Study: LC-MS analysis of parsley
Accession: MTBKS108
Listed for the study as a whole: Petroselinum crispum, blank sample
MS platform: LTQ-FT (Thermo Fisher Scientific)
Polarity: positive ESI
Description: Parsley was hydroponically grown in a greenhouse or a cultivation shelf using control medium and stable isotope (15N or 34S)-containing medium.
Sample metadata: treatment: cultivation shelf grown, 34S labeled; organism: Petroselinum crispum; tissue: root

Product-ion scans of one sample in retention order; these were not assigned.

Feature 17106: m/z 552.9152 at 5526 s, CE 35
VS, > 70 %	405.340
M, 10–30 %	406.397, 534.518, 535.454
W, ≤ 10 %	181.048, 310.031, 409.353, 423.247, 449.366, 464.300, 475.421, 477.395, 478.348, 492.444, 493.982, 495.306, 503.282, 506.593, 507.410, 517.446

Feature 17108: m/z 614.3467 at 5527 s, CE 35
VS, > 70 %	568.372, 595.610
S, 30–70 %	357.189, 545.584, 596.584
M, 10–30 %	309.259, 325.356, 337.178, 351.271, 358.159, 359.278, 406.991, 459.428, 467.420, 540.220, 557.096, 567.499, 569.402, 570.651, 578.628, 583.302, 597.474

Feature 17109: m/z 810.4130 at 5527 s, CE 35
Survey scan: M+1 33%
VS, > 70 %	792.503
M, 10–30 %	496.589, 663.295, 717.389, 735.593, 791.581
W, ≤ 10 %	331.327, 497.530, 500.464, 542.702, 560.485, 578.320, 585.366, 612.485, 645.589, 680.277, 681.396, 689.400, 734.434, 748.791, 763.437, 774.391

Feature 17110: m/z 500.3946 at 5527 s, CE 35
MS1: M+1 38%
VS, > 70 %	482.475
M, 10–30 %	236.277

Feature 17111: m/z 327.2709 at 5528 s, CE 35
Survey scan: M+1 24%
VS, > 70 %	309.260, 310.251
M, 10–30 %	213.109
W, ≤ 10 %	94.991, 97.028, 128.971, 131.061, 141.049, 143.074, 155.035, 169.170, 214.143, 227.150, 228.125, 249.112, 250.126, 281.192, 282.273, 291.276, 292.364, 299.353, 300.303

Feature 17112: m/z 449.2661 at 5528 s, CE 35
VS, > 70 %	431.322
M, 10–30 %	337.332, 391.313
W, ≤ 10 %	277.210, 305.095, 317.350, 319.317, 345.401, 349.387, 361.286, 362.879, 375.147, 394.652, 402.482, 403.400, 405.358, 412.078, 413.316, 420.768, 421.432, 432.130, 434.089

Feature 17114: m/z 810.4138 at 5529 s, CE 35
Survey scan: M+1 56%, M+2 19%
VS, > 70 %	792.425
M, 10–30 %	663.599, 717.677
W, ≤ 10 %	331.216, 426.668, 496.806, 500.579, 501.543, 519.521, 542.436, 568.404, 584.532, 633.903, 662.671, 671.794, 680.433, 681.604, 707.716, 735.409, 748.785, 778.468, 791.378

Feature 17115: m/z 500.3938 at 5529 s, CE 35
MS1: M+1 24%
VS, > 70 %	482.469
M, 10–30 %	236.232

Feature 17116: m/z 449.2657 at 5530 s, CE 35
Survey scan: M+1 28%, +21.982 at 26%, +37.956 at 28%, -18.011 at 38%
VS, > 70 %	431.207
M, 10–30 %	337.310, 389.402
W, ≤ 10 %	169.029, 187.017, 249.161, 263.288, 269.323, 277.172, 289.319, 291.287, 361.396, 375.171, 377.111, 385.216, 387.127, 391.459, 403.337, 405.048, 416.997, 421.374, 430.158

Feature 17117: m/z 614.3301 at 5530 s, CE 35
VS, > 70 %	568.360, 596.437
S, 30–70 %	357.249, 358.227, 359.163, 567.497, 595.394, 597.343
M, 10–30 %	323.112, 352.324, 354.936, 375.119, 409.075, 447.396, 468.482, 529.361, 545.578, 548.949, 553.696, 554.362, 569.787, 581.350

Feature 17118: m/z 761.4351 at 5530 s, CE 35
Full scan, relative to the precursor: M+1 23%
VS, > 70 %	409.427
M, 10–30 %	743.550
W, ≤ 10 %	365.215, 391.379, 699.401, 725.041, 742.450, 744.708

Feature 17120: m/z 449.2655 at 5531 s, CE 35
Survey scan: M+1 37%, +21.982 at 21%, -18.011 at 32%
VS, > 70 %	431.270
S, 30–70 %	337.371, 430.529
M, 10–30 %	391.317
W, ≤ 10 %	169.007, 245.271, 263.244, 267.099, 319.203, 335.226, 361.388, 362.421, 371.420, 393.107, 403.336, 404.450, 407.151, 413.313, 417.349, 421.383, 432.266, 434.450

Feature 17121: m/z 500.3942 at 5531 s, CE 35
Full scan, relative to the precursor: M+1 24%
VS, > 70 %	482.499
M, 10–30 %	236.168

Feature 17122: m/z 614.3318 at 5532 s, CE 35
VS, > 70 %	568.180, 595.427
S, 30–70 %	356.325, 357.180, 596.339
M, 10–30 %	268.857, 283.281, 293.060, 315.068, 343.198, 358.186, 359.238, 367.279, 374.419, 545.932, 550.155, 554.516, 569.415, 578.425, 581.206, 587.051, 597.471

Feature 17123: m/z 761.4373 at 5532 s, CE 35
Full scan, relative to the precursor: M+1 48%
VS, > 70 %	409.392
M, 10–30 %	743.254
W, ≤ 10 %	364.290, 391.238, 392.376, 563.459, 583.560, 715.400, 716.486, 744.081, 744.697

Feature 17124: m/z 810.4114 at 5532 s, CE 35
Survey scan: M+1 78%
VS, > 70 %	792.477
S, 30–70 %	791.762
M, 10–30 %	331.154, 501.592, 566.519, 645.467, 663.397, 680.601, 689.562, 717.475, 735.596, 748.647, 774.459
W, ≤ 10 %	483.581, 496.344, 558.535, 568.524, 584.218, 612.398, 648.538, 681.608, 793.209

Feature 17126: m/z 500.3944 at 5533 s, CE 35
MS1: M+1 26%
VS, > 70 %	482.493
W, ≤ 10 %	236.257

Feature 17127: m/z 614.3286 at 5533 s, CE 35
VS, > 70 %	595.577
S, 30–70 %	357.170, 358.211, 568.346, 596.505
M, 10–30 %	283.331, 341.043, 356.009, 415.371, 475.748, 483.337, 540.606, 553.593, 555.558, 567.587, 572.553, 577.429, 581.311, 586.527, 587.502, 597.503, 605.067

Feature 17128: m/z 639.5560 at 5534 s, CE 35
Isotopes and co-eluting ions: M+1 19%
VS, > 70 %	621.589
S, 30–70 %	389.216
M, 10–30 %	371.313, 387.142, 406.846, 611.700, 620.862
W, ≤ 10 %	325.298, 337.029, 339.103, 369.350, 377.180, 383.212, 449.206, 453.333, 509.598, 551.558, 578.721, 579.546, 583.539, 593.366, 607.198

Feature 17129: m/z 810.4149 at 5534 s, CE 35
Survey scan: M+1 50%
VS, > 70 %	792.628
S, 30–70 %	792.008
M, 10–30 %	483.499, 497.552, 558.391, 594.697, 612.604, 648.381, 663.530, 681.291, 717.577, 735.643, 774.499
W, ≤ 10 %	331.205, 500.530, 517.467, 662.828, 671.603, 680.608, 689.561, 748.669, 791.159

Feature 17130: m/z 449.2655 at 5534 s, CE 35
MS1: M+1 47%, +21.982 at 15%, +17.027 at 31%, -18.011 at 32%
VS, > 70 %	431.312
S, 30–70 %	430.692
M, 10–30 %	337.377, 389.189, 391.396
W, ≤ 10 %	263.292, 277.015, 321.198, 335.307, 345.257, 347.221, 361.272, 375.262, 381.212, 387.419, 401.473, 404.242, 405.447, 407.222, 413.432, 432.284, 439.789

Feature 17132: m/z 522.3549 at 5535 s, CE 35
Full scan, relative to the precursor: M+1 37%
VS, > 70 %	504.489
S, 30–70 %	184.006, 505.326
M, 10–30 %	503.571
W, ≤ 10 %	339.373, 384.986, 448.069, 463.333, 477.302

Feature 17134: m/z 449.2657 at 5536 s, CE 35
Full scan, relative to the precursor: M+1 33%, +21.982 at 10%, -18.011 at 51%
VS, > 70 %	431.281
M, 10–30 %	337.366, 389.361, 391.244
W, ≤ 10 %	277.253, 291.122, 334.826, 339.007, 365.203, 372.461, 373.792, 375.260, 376.914, 381.277, 385.356, 387.297, 403.364, 407.405, 413.312, 421.506, 432.087, 440.361

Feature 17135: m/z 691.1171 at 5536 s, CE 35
VS, > 70 %	672.442, 673.663
M, 10–30 %	277.165, 327.320, 335.386, 380.320, 399.408, 413.317, 429.296, 477.502, 543.513, 561.321, 564.463, 568.926, 587.436, 593.956, 630.639, 632.378, 633.370, 646.437, 647.465, 658.549

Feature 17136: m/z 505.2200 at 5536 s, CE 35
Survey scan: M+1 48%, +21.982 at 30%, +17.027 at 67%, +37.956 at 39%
VS, > 70 %	487.348
M, 10–30 %	263.038, 337.117, 383.205, 399.151, 459.302, 488.226
W, ≤ 10 %	185.221, 215.048, 223.255, 245.092, 283.162, 345.094, 351.291, 369.286, 376.288, 381.118, 405.306, 443.336, 446.395, 447.366, 469.242

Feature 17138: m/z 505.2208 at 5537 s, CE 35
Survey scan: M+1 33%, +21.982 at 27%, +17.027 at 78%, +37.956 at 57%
VS, > 70 %	487.311
M, 10–30 %	263.253, 383.200, 399.206, 445.238, 486.488, 488.301
W, ≤ 10 %	185.208, 245.151, 265.248, 282.999, 310.060, 337.336, 356.824, 369.366, 373.130, 381.257, 431.366, 447.461, 459.423, 470.920, 473.301

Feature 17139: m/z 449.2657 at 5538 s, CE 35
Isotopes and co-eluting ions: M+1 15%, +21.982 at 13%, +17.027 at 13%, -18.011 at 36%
VS, > 70 %	431.271
M, 10–30 %	337.338, 389.365, 390.984
W, ≤ 10 %	168.955, 263.279, 279.143, 307.290, 315.010, 319.249, 335.312, 359.263, 361.286, 381.297, 387.360, 391.672, 403.353, 404.410, 413.501, 417.483, 420.505, 432.213

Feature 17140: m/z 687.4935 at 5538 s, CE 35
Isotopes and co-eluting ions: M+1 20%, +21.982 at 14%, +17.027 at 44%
VS, > 70 %	669.611
S, 30–70 %	655.504, 668.779
M, 10–30 %	255.193, 357.893, 363.377, 367.343, 369.158, 374.423, 375.272, 505.153, 517.464, 525.414, 548.558, 557.334, 571.432, 619.477, 627.911, 650.505, 670.536, 671.796
W, ≤ 10 %	656.968

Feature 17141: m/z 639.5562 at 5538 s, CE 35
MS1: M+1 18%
VS, > 70 %	621.600
S, 30–70 %	389.377, 407.182
M, 10–30 %	371.225, 387.061, 388.748, 406.492, 603.168, 611.730, 620.789
W, ≤ 10 %	351.151, 369.299, 396.331, 404.997, 509.393, 551.473, 561.437, 579.480, 589.641, 593.454, 603.831, 606.700

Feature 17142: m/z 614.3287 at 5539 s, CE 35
VS, > 70 %	568.269, 595.758, 596.620
S, 30–70 %	357.220, 358.261, 359.169, 569.358, 572.721
M, 10–30 %	269.071, 283.194, 356.225, 381.166, 403.371, 423.290, 553.681, 555.521, 567.593, 575.640, 577.649, 578.593, 581.434, 605.192

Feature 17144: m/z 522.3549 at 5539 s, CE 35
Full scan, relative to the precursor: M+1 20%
VS, > 70 %	504.423
S, 30–70 %	184.108, 505.265

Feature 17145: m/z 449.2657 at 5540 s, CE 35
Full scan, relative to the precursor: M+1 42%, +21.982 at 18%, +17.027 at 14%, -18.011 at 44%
VS, > 70 %	431.282
S, 30–70 %	430.478
M, 10–30 %	337.346, 381.304, 389.348, 391.143, 403.393, 413.387
W, ≤ 10 %	169.097, 177.031, 213.162, 263.254, 279.147, 319.123, 349.237, 360.135, 361.354, 387.139, 405.132, 417.429, 421.436, 440.269

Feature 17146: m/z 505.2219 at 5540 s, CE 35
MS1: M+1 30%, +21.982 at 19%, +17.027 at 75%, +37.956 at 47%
VS, > 70 %	487.346
S, 30–70 %	383.199
M, 10–30 %	185.163, 223.181, 263.030, 381.245, 399.129, 445.491, 447.489, 488.230
W, ≤ 10 %	215.182, 245.183, 293.215, 337.313, 357.267, 369.290, 401.034, 417.426, 459.373, 463.320, 473.374, 477.443

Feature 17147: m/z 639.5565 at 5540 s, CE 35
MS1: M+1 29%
VS, > 70 %	389.255, 621.640
S, 30–70 %	407.010, 620.927
M, 10–30 %	341.168, 369.325, 371.422, 375.323, 387.273, 406.191, 539.443, 603.513, 607.471, 611.578, 622.542
W, ≤ 10 %	319.258, 505.242, 511.914, 527.460, 540.473, 565.296, 583.429

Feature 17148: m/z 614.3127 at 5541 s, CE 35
VS, > 70 %	595.559, 596.533
S, 30–70 %	357.160, 568.456
M, 10–30 %	223.197, 251.113, 283.195, 356.050, 358.179, 359.025, 439.378, 474.490, 539.281, 555.860, 565.386, 569.577, 581.348, 582.299, 597.630
W, ≤ 10 %	355.207, 425.262, 553.347

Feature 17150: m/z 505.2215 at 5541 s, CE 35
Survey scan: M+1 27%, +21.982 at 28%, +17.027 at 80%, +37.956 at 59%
VS, > 70 %	487.344
M, 10–30 %	245.127, 263.084, 383.265, 447.490, 473.240, 486.593, 488.372
W, ≤ 10 %	185.107, 215.130, 223.053, 337.147, 369.360, 381.226, 393.342, 399.080, 405.257, 417.435, 431.204, 432.125, 445.376, 477.523

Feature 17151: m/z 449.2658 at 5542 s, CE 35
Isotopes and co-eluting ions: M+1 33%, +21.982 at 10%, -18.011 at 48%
VS, > 70 %	431.426
S, 30–70 %	430.688
M, 10–30 %	361.372, 381.254, 391.408
W, ≤ 10 %	177.076, 245.114, 277.259, 303.109, 319.353, 375.301, 387.476, 389.440, 390.427, 403.178, 404.951, 413.201, 414.125, 416.820, 419.346, 421.311, 440.271

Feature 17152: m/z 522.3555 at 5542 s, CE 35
VS, > 70 %	504.473
S, 30–70 %	184.023, 505.230
W, ≤ 10 %	301.298, 337.349, 457.469, 503.518

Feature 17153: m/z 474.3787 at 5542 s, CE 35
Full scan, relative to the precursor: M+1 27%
VS, > 70 %	456.471
M, 10–30 %	236.143

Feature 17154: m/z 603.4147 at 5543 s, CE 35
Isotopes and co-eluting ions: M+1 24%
VS, > 70 %	409.412
W, ≤ 10 %	584.524, 585.500

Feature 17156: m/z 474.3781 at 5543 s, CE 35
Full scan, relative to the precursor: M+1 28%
VS, > 70 %	456.488
M, 10–30 %	236.154

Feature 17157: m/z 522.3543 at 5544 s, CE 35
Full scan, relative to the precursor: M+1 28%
VS, > 70 %	504.536
S, 30–70 %	184.028
M, 10–30 %	505.281
W, ≤ 10 %	337.390, 384.688, 503.577

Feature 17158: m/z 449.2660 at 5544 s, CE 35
VS, > 70 %	431.321
S, 30–70 %	430.523
M, 10–30 %	337.364, 381.148, 391.406
W, ≤ 10 %	169.026, 263.086, 290.362, 293.252, 299.025, 336.133, 345.045, 351.226, 361.240, 387.430, 389.199, 403.340, 405.333, 408.124, 412.821, 413.498, 417.332

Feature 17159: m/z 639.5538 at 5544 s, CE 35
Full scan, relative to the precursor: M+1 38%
VS, > 70 %	621.474
S, 30–70 %	389.273, 406.910
M, 10–30 %	611.444, 620.560
W, ≤ 10 %	319.197, 368.756, 369.447, 387.436, 411.255, 451.419, 479.319, 493.365, 509.432, 523.457, 535.566, 551.444, 575.803, 579.430, 606.475, 607.397, 622.402

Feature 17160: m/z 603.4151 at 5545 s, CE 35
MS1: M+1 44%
VS, > 70 %	409.432
W, ≤ 10 %	584.574, 585.501

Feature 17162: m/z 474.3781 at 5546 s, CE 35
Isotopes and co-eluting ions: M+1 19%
VS, > 70 %	456.494
M, 10–30 %	236.260

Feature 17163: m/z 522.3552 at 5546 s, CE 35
VS, > 70 %	504.681
S, 30–70 %	184.009
M, 10–30 %	503.886
W, ≤ 10 %	337.322

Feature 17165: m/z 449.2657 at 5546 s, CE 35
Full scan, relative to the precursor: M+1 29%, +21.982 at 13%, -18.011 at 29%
VS, > 70 %	431.306
M, 10–30 %	337.363, 361.129, 381.343, 389.400, 391.346, 403.302
W, ≤ 10 %	168.963, 263.225, 290.299, 319.230, 321.074, 377.308, 385.161, 387.343, 404.430, 413.461, 417.207, 421.469, 425.810, 428.246, 432.250

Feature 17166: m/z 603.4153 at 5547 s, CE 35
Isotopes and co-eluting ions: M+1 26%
VS, > 70 %	409.300
W, ≤ 10 %	584.497, 585.481

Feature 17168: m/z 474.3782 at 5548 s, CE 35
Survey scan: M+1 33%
VS, > 70 %	456.519
M, 10–30 %	236.171

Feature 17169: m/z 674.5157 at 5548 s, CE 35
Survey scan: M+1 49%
VS, > 70 %	573.677
S, 30–70 %	614.579, 615.585
M, 10–30 %	344.309, 555.566, 573.072, 632.515, 656.029
W, ≤ 10 %	243.233, 284.295, 302.047, 321.211, 372.423, 383.317, 426.415, 545.707, 562.675, 588.759, 638.439, 646.563, 656.685

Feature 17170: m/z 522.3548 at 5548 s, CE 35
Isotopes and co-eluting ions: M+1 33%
VS, > 70 %	504.455
S, 30–70 %	184.102
W, ≤ 10 %	337.390, 505.417

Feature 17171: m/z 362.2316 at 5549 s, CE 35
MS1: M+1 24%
VS, > 70 %	182.135
S, 30–70 %	302.261
M, 10–30 %	128.059, 163.096, 169.928
W, ≤ 10 %	117.070, 120.982, 123.104, 135.043, 145.042, 159.035, 232.222, 242.258, 243.258, 260.107, 261.313, 316.251, 320.309, 343.312, 344.338, 345.177

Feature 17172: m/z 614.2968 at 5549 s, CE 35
VS, > 70 %	595.587, 596.571
S, 30–70 %	357.105, 358.150, 572.709
M, 10–30 %	251.074, 269.065, 355.273, 356.209, 359.129, 474.461, 514.929, 525.425, 539.280, 551.156, 553.415, 555.702, 567.538, 568.630, 569.644, 578.489, 597.491

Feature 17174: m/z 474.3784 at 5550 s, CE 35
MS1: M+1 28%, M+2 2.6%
VS, > 70 %	456.473
M, 10–30 %	236.173

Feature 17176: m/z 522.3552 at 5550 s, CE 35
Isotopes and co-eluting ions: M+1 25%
VS, > 70 %	504.476
S, 30–70 %	184.112
W, ≤ 10 %	337.307, 503.418, 505.333

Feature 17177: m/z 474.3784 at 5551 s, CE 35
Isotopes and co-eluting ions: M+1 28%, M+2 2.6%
VS, > 70 %	456.459
S, 30–70 %	457.490
M, 10–30 %	236.165

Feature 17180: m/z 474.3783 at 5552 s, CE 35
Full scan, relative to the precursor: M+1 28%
VS, > 70 %	456.485
M, 10–30 %	236.148

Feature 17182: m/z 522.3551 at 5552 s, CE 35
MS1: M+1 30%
VS, > 70 %	504.435
S, 30–70 %	184.003
W, ≤ 10 %	337.363, 505.424

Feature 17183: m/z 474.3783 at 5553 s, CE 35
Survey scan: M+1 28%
VS, > 70 %	456.496
S, 30–70 %	457.467
M, 10–30 %	236.173

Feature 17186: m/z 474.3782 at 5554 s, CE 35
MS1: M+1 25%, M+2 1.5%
VS, > 70 %	456.462
W, ≤ 10 %	236.164

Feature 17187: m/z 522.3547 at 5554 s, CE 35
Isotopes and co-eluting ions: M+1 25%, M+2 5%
VS, > 70 %	504.524
S, 30–70 %	184.054
M, 10–30 %	503.923
W, ≤ 10 %	337.343, 505.400

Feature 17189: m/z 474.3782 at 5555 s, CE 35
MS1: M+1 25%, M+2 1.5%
VS, > 70 %	456.527
S, 30–70 %	457.519
M, 10–30 %	236.145
